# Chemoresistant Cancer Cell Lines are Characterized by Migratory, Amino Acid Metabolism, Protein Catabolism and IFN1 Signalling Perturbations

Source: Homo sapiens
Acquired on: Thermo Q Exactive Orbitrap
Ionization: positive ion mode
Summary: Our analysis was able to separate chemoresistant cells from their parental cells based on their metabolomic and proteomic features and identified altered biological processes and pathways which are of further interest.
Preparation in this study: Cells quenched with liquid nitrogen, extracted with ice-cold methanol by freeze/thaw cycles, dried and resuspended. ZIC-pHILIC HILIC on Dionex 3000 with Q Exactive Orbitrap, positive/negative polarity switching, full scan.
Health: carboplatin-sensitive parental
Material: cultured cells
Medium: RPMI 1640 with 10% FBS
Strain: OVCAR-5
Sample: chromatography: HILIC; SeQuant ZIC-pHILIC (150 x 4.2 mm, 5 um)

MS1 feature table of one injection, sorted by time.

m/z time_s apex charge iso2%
617.9471 1254 5.9e5 - -
145.0019 1256 1.1e6 - -
144.9593 1256 8.1e5 - -
828.4220 1256 6.1e5 - -
147.1127 1256 5.8e5 - -
144.9663 1257 8.3e5 - -
621.3186 1264 9.4e5 - -
621.5691 1266 8.1e5 - -
252.1629 1267 1.2e6 - -
475.3256 1270 1.4e6 - -
621.6940 1270 8.3e5 - -
144.9661 1270 6.3e5 - -
155.0792 1271 2.0e6 - -
344.1848 1271 1.6e6 1 -
685.2813 1271 6.8e5 - -
134.0945 1271 5.8e5 - -
265.1869 1272 7.8e5 - -
177.0871 1273 1.7e6 - -
343.6460 1276 1.9e6 - -
145.0019 1279 8.5e5 - -
144.9617 1279 8.2e5 - -
344.1457 1279 6.5e5 - -
710.2207 1282 6.2e5 - -
161.1286 1285 3.8e6 1 -
166.9803 1288 8.4e5 - -
145.0053 1291 5.7e5 - -
621.1932 1292 5.9e5 - -
97.9915 1295 7.8e5 - -
144.9631 1297 8.7e5 - -
142.9481 1299 8.7e5 - -
189.1347 1308 1.3e6 - -
621.3184 1309 6.5e5 - -
169.0948 1315 1.2e6 - -
358.2006 1315 8.0e5 1 -
155.1271 1317 3.1e6 - -
709.9344 1374 6.1e5 - -
341.2623 1378 2.4e6 - -
97.9915 1378 9.5e5 - -
276.7279 1378 5.9e5 - -
175.1511 1386 1.1e6 - -
